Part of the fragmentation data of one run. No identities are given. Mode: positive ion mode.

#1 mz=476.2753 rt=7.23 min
101.0401 (7), 104.1076 (9), 136.9341 (8), 184.0685 (12), 304.2055 (7), 313.2773 (29), 315.1832 (8), 433.2291 (44), 434.2486 (18), 476.2763 (100)

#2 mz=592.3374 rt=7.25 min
86.0950 (6), 104.1060 (42), 117.0889 (4), 146.9790 (13), 175.1319 (5), 387.2865 (4), 533.2651 (56), 534.2688 (18), 589.3419 (7), 592.3380 (100)

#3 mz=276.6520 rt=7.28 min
83.0845 (59), 112.9890 (83), 135.0786 (76), 162.9499 (100), 163.1426 (70), 179.0902 (68), 196.9436 (79), 206.9218 (70), 209.1749 (61), 246.0928 (56)

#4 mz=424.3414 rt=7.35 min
85.0283 (26), 93.0688 (2), 144.0986 (3), 283.1904 (2), 293.1542 (2), 339.1935 (2), 351.1568 (2), 368.1980 (3), 384.8517 (2), 424.3427 (100)

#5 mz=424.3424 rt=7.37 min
85.0265 (23), 109.1015 (4), 159.0330 (3), 240.1016 (4), 311.9617 (3), 335.1836 (4), 343.2123 (3), 361.2111 (5), 410.0923 (3), 424.3438 (100)

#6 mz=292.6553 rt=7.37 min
104.1070 (88), 112.0147 (61), 118.9178 (81), 136.9329 (59), 145.0947 (47), 158.0388 (50), 159.0460 (54), 180.9566 (83), 184.0736 (100), 224.0957 (43)

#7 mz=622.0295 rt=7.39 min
104.1064 (7), 274.9376 (8), 311.9505 (6), 351.9591 (8), 415.9663 (7), 475.9929 (7), 509.2701 (8), 539.9974 (11), 558.0142 (7), 622.0325 (100)

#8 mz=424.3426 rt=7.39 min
85.0275 (50), 133.0840 (11), 135.1144 (12), 184.0701 (13), 217.8816 (11), 240.0959 (13), 247.1676 (11), 267.1686 (14), 371.2726 (11), 424.3469 (100)

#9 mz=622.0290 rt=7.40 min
89.0595 (8), 104.1067 (7), 180.9542 (5), 228.9112 (5), 270.9238 (4), 331.9468 (7), 393.9733 (5), 540.0124 (5), 558.0035 (6), 622.0295 (100)

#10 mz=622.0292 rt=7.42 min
133.0863 (5), 203.0693 (6), 250.9085 (5), 287.9422 (6), 309.9502 (5), 316.9420 (5), 331.9628 (6), 441.2377 (8), 540.0043 (9), 622.0320 (100)

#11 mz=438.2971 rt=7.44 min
111.0781 (4), 266.2840 (46), 267.2881 (9), 284.3010 (10), 285.3005 (5), 364.2626 (4), 395.2533 (8), 419.3017 (4), 421.2905 (4), 438.2992 (100)

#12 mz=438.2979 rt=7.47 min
155.0096 (3), 198.0531 (3), 266.2845 (29), 267.2874 (8), 284.2940 (11), 285.2973 (3), 395.2545 (4), 420.2882 (9), 421.2903 (3), 438.2997 (100)

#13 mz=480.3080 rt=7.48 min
86.0951 (8), 104.1065 (90), 124.9992 (21), 184.0737 (52), 308.2949 (17), 339.2899 (100), 340.2944 (30), 462.3001 (22), 463.3045 (12), 480.3102 (70)

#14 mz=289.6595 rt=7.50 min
81.0684 (29), 86.0971 (17), 120.0806 (17), 162.9483 (30), 184.0701 (32), 195.0631 (16), 237.9950 (27), 240.1022 (100), 256.0016 (26), 272.9910 (26)

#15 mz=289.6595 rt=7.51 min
83.0872 (33), 86.0933 (25), 104.1067 (53), 152.9950 (22), 166.0622 (26), 184.0701 (100), 196.9276 (29), 240.0971 (88), 258.0042 (26), 270.9658 (23)

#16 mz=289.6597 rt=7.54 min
104.1080 (38), 107.0844 (32), 181.0252 (46), 184.0698 (76), 231.9274 (47), 237.9906 (78), 240.1011 (100), 241.1028 (28), 252.9500 (27), 256.0014 (87)

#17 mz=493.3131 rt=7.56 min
104.1081 (5), 124.9992 (2), 155.0679 (2), 171.0609 (2), 184.0732 (12), 421.2198 (1), 449.6664 (1), 478.3244 (1), 491.3259 (1), 493.3146 (100)

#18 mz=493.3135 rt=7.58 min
86.0957 (1), 104.1078 (3), 124.9982 (3), 171.0622 (1), 184.0729 (9), 185.0751 (1), 381.1858 (1), 478.3344 (1), 490.9712 (1), 493.3134 (100)

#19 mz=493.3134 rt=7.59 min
89.0618 (2), 104.1071 (7), 147.0964 (2), 166.0614 (3), 184.0726 (20), 313.2745 (2), 393.0520 (2), 419.2635 (2), 478.3275 (5), 493.3142 (100)

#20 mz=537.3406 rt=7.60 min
94.0679 (3), 139.0720 (3), 172.9535 (3), 187.1162 (3), 287.2348 (3), 405.2809 (3), 482.7700 (3), 505.3457 (3), 534.3448 (6), 537.3383 (100)

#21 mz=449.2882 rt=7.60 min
145.0191 (5), 149.0406 (5), 197.1275 (6), 401.3153 (5), 426.3058 (5), 429.3410 (9), 430.3278 (10), 446.2839 (7), 447.3426 (12), 449.2869 (100)

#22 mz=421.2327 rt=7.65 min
146.9810 (7), 221.0564 (6), 263.2426 (3), 321.1429 (11), 322.1520 (3), 367.1912 (3), 371.2673 (3), 381.1631 (2), 419.1813 (11), 421.2347 (100)

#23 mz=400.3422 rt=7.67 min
85.0267 (28), 98.9830 (3), 101.0965 (6), 199.0727 (19), 299.1589 (17), 300.1585 (6), 341.2664 (7), 365.2104 (3), 398.2356 (5), 400.3430 (100)

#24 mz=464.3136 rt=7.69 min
142.0239 (5), 155.0104 (8), 292.2991 (44), 293.3062 (14), 305.6674 (4), 310.3121 (22), 390.2779 (7), 391.2873 (6), 447.3117 (5), 464.3142 (100)

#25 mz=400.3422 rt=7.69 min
83.0844 (3), 85.0270 (16), 98.9832 (3), 101.0927 (3), 199.0732 (9), 264.2616 (4), 299.1633 (12), 341.2692 (6), 366.2178 (3), 400.3433 (100)

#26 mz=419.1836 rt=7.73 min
140.0676 (30), 155.0090 (28), 184.0711 (34), 195.0934 (20), 257.9870 (23), 301.9125 (21), 358.1365 (22), 417.2348 (24), 417.2690 (23), 419.1838 (100)

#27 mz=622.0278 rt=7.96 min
104.1058 (7), 184.0693 (6), 225.9294 (6), 265.9399 (10), 269.9355 (7), 393.9668 (9), 477.9936 (11), 540.0084 (16), 620.3962 (7), 622.0278 (100)

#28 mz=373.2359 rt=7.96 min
93.0682 (9), 95.0869 (8), 117.0674 (11), 127.0145 (8), 159.0116 (9), 217.0081 (9), 260.1391 (9), 318.9417 (9), 331.3048 (13), 373.2361 (100)

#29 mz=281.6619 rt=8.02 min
86.0992 (30), 93.0691 (26), 95.0857 (46), 124.9972 (54), 154.9454 (31), 180.9562 (67), 184.0729 (100), 198.9692 (38), 240.0979 (82), 265.2496 (28)

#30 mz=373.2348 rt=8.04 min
78.0103 (9), 96.0168 (12), 111.0425 (9), 196.8611 (9), 203.0520 (11), 250.8079 (11), 254.9921 (13), 328.9607 (12), 331.3047 (23), 373.2357 (100)

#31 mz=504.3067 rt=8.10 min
133.0799 (11), 225.1652 (12), 311.2618 (13), 341.3046 (15), 443.2627 (13), 461.2602 (49), 462.2685 (12), 463.2444 (12), 502.2266 (12), 504.3111 (100)

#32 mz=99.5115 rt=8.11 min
79.9953 (78), 88.0038 (100), 97.0088 (100)

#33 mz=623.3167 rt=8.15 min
89.0569 (17), 176.9884 (16), 184.0730 (24), 283.0181 (25), 461.2549 (14), 540.0065 (21), 562.3220 (13), 620.7069 (12), 621.4053 (78), 623.3168 (100)

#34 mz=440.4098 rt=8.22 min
240.0970 (13), 283.2632 (46), 291.1738 (10), 300.2882 (13), 340.3207 (56), 341.3243 (7), 383.1477 (6), 387.3112 (13), 405.3261 (8), 440.4132 (100)

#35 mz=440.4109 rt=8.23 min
140.0689 (9), 283.2642 (11), 284.2684 (5), 340.3206 (19), 387.3304 (5), 401.3016 (5), 405.3357 (11), 406.3435 (6), 432.3644 (5), 440.4105 (100)

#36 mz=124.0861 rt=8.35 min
115.9682 (5), 116.9687 (5), 124.0853 (100)

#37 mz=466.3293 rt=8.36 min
155.0126 (3), 198.0482 (2), 294.3160 (27), 295.3185 (7), 312.3263 (13), 392.2921 (3), 423.2903 (3), 448.3208 (7), 449.3213 (2), 466.3302 (100)

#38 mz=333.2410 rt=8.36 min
119.0858 (10), 125.0583 (6), 162.1380 (8), 224.9376 (8), 251.2754 (6), 275.1541 (8), 293.0786 (10), 317.2557 (9), 331.2170 (13), 333.2398 (100)

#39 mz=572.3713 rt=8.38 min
83.0863 (17), 104.1057 (47), 149.1329 (16), 250.9852 (15), 257.0712 (22), 325.2009 (16), 367.3277 (17), 498.1833 (15), 513.3014 (24), 572.3762 (100)

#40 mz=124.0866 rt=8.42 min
102.9696 (5), 124.0854 (100)

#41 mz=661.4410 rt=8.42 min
103.0724 (18), 133.0863 (22), 184.0731 (100), 191.1256 (22), 201.1506 (14), 227.0873 (14), 477.3168 (14), 626.2616 (14), 657.9367 (17), 659.4207 (14)

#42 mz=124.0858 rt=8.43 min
98.9589 (5), 124.0868 (100)

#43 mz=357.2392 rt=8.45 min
95.0840 (9), 135.0802 (10), 145.0913 (10), 181.1173 (12), 184.0741 (15), 245.0576 (10), 251.2345 (15), 258.1444 (9), 355.2821 (24), 357.2380 (100)

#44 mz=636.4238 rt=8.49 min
89.0574 (5), 124.9966 (8), 184.0729 (100), 186.0723 (4), 266.1822 (4), 357.2439 (6), 455.2362 (4), 634.4158 (4), 636.4247 (50)

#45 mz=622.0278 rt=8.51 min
184.0788 (5), 227.9246 (8), 290.9316 (6), 296.9372 (5), 311.1737 (5), 393.9649 (6), 413.9773 (5), 540.0080 (14), 558.0142 (7), 622.0301 (100)

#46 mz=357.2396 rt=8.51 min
84.9555 (10), 100.0835 (10), 120.0646 (33), 131.0563 (12), 184.0707 (13), 268.1671 (10), 277.0920 (10), 296.8431 (10), 355.2752 (37), 357.2367 (100)

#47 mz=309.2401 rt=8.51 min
81.0679 (17), 136.9310 (5), 136.9986 (7), 168.1443 (6), 175.0004 (6), 217.9051 (6), 220.9505 (6), 231.2118 (8), 297.1660 (5), 309.2407 (100)

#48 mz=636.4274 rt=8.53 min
86.0962 (10), 119.0459 (12), 165.1637 (13), 184.0716 (100), 250.8709 (12), 262.0331 (11), 299.1453 (12), 315.2007 (18), 616.0276 (11), 634.4088 (21)

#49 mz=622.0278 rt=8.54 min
103.0741 (8), 180.0597 (6), 247.9341 (8), 248.9177 (8), 269.9412 (7), 331.9497 (8), 477.9767 (6), 540.0033 (12), 558.0018 (9), 622.0342 (100)

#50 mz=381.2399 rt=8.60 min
184.0751 (11), 211.0957 (6), 217.9289 (5), 221.1509 (5), 253.1142 (6), 343.7642 (7), 361.3050 (5), 375.6795 (6), 379.2747 (6), 381.2413 (100)

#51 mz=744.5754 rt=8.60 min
101.0576 (4), 184.0730 (100), 743.0032 (4)

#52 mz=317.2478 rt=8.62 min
95.0829 (14), 105.0677 (16), 119.0887 (13), 133.1006 (15), 175.1470 (13), 184.1209 (12), 201.1248 (17), 267.2129 (16), 285.2226 (21), 317.2480 (100)

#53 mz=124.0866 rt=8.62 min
105.9463 (7), 124.0867 (100)

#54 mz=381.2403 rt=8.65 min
86.0960 (11), 121.0559 (11), 175.1529 (11), 184.0764 (16), 185.0649 (15), 205.1711 (16), 339.2170 (12), 361.2700 (12), 363.3090 (14), 381.2417 (100)

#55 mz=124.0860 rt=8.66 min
84.9613 (9), 108.0483 (11), 124.0884 (100)

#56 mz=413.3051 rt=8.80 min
141.0707 (10), 161.0955 (9), 174.0522 (8), 184.0686 (13), 277.2164 (15), 326.2458 (10), 337.2054 (11), 367.2951 (8), 371.7633 (10), 413.3058 (100)

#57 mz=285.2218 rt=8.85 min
115.0530 (14), 129.0682 (53), 130.0724 (13), 143.0820 (14), 145.0998 (13), 169.1030 (19), 173.1007 (13), 201.1275 (14), 241.1971 (16), 285.2238 (100)

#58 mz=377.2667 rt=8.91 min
123.1125 (18), 143.0846 (20), 145.1002 (18), 168.0909 (17), 169.1017 (19), 181.0536 (14), 265.1794 (15), 322.8310 (16), 375.2674 (16), 377.2624 (100)

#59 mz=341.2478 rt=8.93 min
131.0843 (11), 147.1181 (16), 157.1013 (14), 169.1016 (17), 171.1131 (15), 173.1315 (10), 175.1526 (10), 225.1632 (18), 267.2173 (14), 341.2491 (100)

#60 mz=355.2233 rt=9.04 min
95.0827 (11), 150.1418 (10), 184.0709 (21), 189.1599 (9), 230.1344 (18), 264.2594 (9), 265.1977 (11), 303.1850 (10), 353.1443 (11), 355.2252 (100)

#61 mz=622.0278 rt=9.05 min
86.0941 (6), 133.0871 (6), 184.0716 (37), 232.9286 (6), 245.9363 (9), 343.2260 (7), 393.9710 (9), 539.9960 (7), 558.0106 (13), 622.0295 (100)

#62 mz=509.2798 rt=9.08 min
157.1195 (4), 184.0703 (5), 339.2441 (13), 340.2538 (5), 362.2627 (4), 409.2782 (4), 452.2203 (4), 453.2122 (11), 507.3530 (19), 509.2797 (100)

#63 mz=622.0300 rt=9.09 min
125.0004 (9), 184.0727 (100), 185.0751 (9), 208.9645 (5), 267.9463 (7), 274.9370 (5), 331.9508 (6), 619.4806 (18), 620.4853 (11), 622.0296 (88)

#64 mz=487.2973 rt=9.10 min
263.0471 (62), 319.1096 (45), 320.1133 (11), 375.1738 (78), 376.1752 (25), 431.2344 (90), 432.2391 (26), 485.1135 (9), 485.3222 (6), 487.2997 (100)

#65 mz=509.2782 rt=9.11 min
242.8550 (4), 288.2961 (4), 311.2947 (4), 340.2658 (4), 368.3489 (4), 373.3094 (5), 430.8108 (4), 453.2210 (11), 507.3656 (13), 509.2788 (100)

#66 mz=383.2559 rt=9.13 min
114.0082 (5), 159.0064 (3), 214.1648 (4), 216.1782 (4), 246.0252 (4), 323.1861 (4), 342.8569 (5), 349.3059 (3), 372.7968 (4), 383.2548 (100)

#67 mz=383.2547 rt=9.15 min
162.9423 (4), 180.9570 (4), 184.0728 (10), 185.1331 (3), 215.8316 (3), 239.1621 (3), 261.0951 (4), 300.8569 (4), 368.1646 (4), 383.2536 (100)

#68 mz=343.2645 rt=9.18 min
87.0573 (14), 105.0668 (23), 129.0678 (16), 145.1021 (22), 159.1190 (22), 177.1301 (20), 187.1468 (15), 213.1657 (16), 264.2657 (19), 343.2635 (100)

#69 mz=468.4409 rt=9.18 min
121.1035 (53), 311.2932 (100), 312.2963 (49), 368.3505 (93), 369.3574 (82), 403.3492 (86), 415.3598 (57), 431.3505 (75), 449.3637 (61), 451.3826 (41)

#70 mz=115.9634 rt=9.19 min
110.9568 (5), 115.9639 (100)

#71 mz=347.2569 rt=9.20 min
81.0694 (8), 104.1093 (8), 112.0253 (8), 132.0498 (11), 142.9917 (8), 158.8624 (8), 236.0876 (8), 278.8365 (7), 287.9088 (7), 347.2564 (100)

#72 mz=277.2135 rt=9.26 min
109.1104 (28), 123.0406 (18), 178.8904 (13), 189.0715 (14), 203.1515 (16), 217.1914 (16), 231.0619 (10), 255.1286 (15), 275.2783 (23), 277.2161 (100)

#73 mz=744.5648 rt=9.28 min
124.9992 (7), 184.0729 (100), 185.0759 (5), 744.5582 (19)

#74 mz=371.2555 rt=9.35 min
95.0157 (6), 97.0344 (6), 120.0587 (7), 223.0481 (7), 240.1418 (7), 313.2030 (10), 331.3026 (18), 350.2574 (18), 350.7590 (15), 371.2563 (100)

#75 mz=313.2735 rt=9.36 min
95.0856 (6), 117.0739 (12), 129.0927 (6), 143.0859 (6), 213.1114 (7), 229.2282 (7), 261.2185 (6), 262.2484 (7), 311.3011 (14), 313.2746 (100)

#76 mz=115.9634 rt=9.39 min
115.0937 (9), 115.9630 (100), 116.0692 (33)

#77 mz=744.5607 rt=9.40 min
125.0001 (5), 184.0723 (100), 742.5782 (4)

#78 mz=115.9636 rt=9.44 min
92.9481 (18), 115.9636 (100)

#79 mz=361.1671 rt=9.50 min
143.0019 (30), 148.9919 (31), 167.0020 (38), 168.9966 (29), 207.0675 (32), 211.0255 (36), 213.0206 (45), 223.0274 (42), 229.0364 (37), 361.1715 (100)

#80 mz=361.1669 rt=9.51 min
145.0152 (26), 148.9868 (25), 156.9928 (28), 185.0078 (39), 187.0065 (34), 189.0083 (28), 209.0123 (24), 215.0237 (32), 249.0426 (41), 361.1652 (100)

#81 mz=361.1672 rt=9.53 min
185.0076 (17), 199.0253 (23), 203.0231 (23), 223.0237 (24), 225.0371 (23), 263.0558 (30), 265.0717 (19), 359.1570 (18), 359.2552 (20), 361.1671 (100)

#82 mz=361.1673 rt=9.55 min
81.0683 (25), 179.0114 (21), 211.0330 (22), 223.0247 (36), 249.0412 (43), 278.2874 (22), 302.1104 (25), 337.2018 (33), 359.2497 (75), 361.1650 (100)

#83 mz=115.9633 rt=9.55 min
81.4329 (6), 115.9627 (100)

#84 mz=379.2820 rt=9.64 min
228.1586 (12), 315.1805 (16), 335.1636 (12), 337.1716 (16), 337.2098 (16), 338.1466 (11), 338.2190 (19), 377.1420 (12), 377.3124 (15), 379.2846 (100)

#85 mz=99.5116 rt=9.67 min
78.9974 (26), 88.0052 (69), 89.0005 (60), 97.0073 (100), 98.0060 (10)

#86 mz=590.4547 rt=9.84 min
104.1057 (100), 127.0054 (14), 166.0582 (15), 184.0723 (60), 199.0307 (18), 216.1140 (16), 321.2424 (14), 429.2354 (14), 588.4370 (44), 590.4584 (81)

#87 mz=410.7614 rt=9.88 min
86.0950 (27), 184.0730 (76), 213.0717 (22), 265.2812 (28), 273.1376 (23), 343.1931 (100), 344.2000 (64), 345.1927 (47), 361.1971 (50), 362.2049 (23)

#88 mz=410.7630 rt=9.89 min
86.0943 (19), 145.0140 (16), 184.0790 (21), 313.2084 (16), 343.1918 (100), 357.1839 (12), 361.2091 (29), 362.2212 (12), 397.7699 (14), 410.7669 (26)

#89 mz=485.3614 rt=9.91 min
282.2471 (6), 321.2381 (7), 329.8388 (6), 370.6996 (7), 396.7726 (6), 400.1782 (6), 450.7054 (6), 459.7802 (6), 482.9818 (7), 485.3590 (100)

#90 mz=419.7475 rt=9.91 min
86.0949 (68), 124.9962 (74), 153.9928 (63), 184.0757 (99), 195.0159 (60), 219.0644 (59), 223.0244 (67), 291.0821 (83), 361.1596 (100), 408.7807 (78)

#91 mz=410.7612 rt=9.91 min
125.0007 (51), 174.9901 (43), 184.0725 (100), 211.0565 (40), 343.1892 (92), 344.1920 (37), 345.2014 (60), 357.1844 (41), 361.2047 (95), 362.2010 (43)

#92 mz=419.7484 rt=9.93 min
86.0965 (34), 124.9995 (44), 161.1358 (16), 184.0721 (100), 189.0036 (32), 203.0182 (23), 265.0642 (17), 361.1695 (19), 363.3157 (17), 367.1915 (19)

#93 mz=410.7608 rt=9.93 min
86.0973 (25), 184.0759 (43), 335.2316 (11), 343.1942 (100), 344.1941 (13), 361.2124 (49), 362.2089 (21), 397.2696 (11), 402.7855 (17), 410.7604 (43)

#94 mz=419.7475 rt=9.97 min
86.0948 (31), 125.0008 (19), 134.9741 (18), 140.9833 (17), 163.0179 (45), 184.0712 (100), 185.0765 (39), 226.0570 (20), 361.1661 (34), 371.7021 (23)

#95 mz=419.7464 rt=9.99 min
86.0958 (27), 125.0036 (29), 140.9825 (41), 163.0147 (25), 184.0730 (100), 203.0202 (22), 225.0426 (24), 229.0374 (42), 358.1701 (22), 361.1626 (46)

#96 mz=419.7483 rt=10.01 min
86.0966 (56), 142.9816 (22), 179.0012 (27), 184.0709 (100), 205.0194 (22), 229.0402 (35), 359.1715 (23), 361.1719 (34), 362.1743 (21), 363.1671 (24)

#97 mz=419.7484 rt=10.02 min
86.0965 (61), 124.9978 (75), 184.0714 (100), 191.0335 (38), 211.0228 (39), 250.0480 (46), 358.1654 (34), 361.1644 (57), 363.1680 (68), 419.7446 (59)

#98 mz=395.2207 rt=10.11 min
124.9971 (56), 158.9933 (71), 184.0741 (67), 189.0055 (51), 331.1809 (56), 349.1907 (100), 351.1909 (51), 367.2029 (69), 372.2042 (99), 374.2032 (52)

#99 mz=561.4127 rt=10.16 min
226.0788 (2), 369.3525 (2), 372.0974 (1), 478.3179 (3), 479.3321 (2), 525.3064 (2), 551.3743 (2), 559.1422 (3), 559.4103 (3), 561.4132 (100)

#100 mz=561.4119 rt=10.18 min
99.0807 (1), 131.1094 (1), 344.2636 (2), 440.9377 (1), 525.3011 (2), 527.2838 (1), 543.4005 (2), 559.1196 (1), 559.3953 (4), 561.4137 (100)

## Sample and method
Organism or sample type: Homo sapiens
Acquired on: maXis 4G
Preparation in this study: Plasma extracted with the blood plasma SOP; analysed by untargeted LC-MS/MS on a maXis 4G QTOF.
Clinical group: liver cirrhosis
Material: blood plasma
Project: Nobel twin study blood plasma
MassIVE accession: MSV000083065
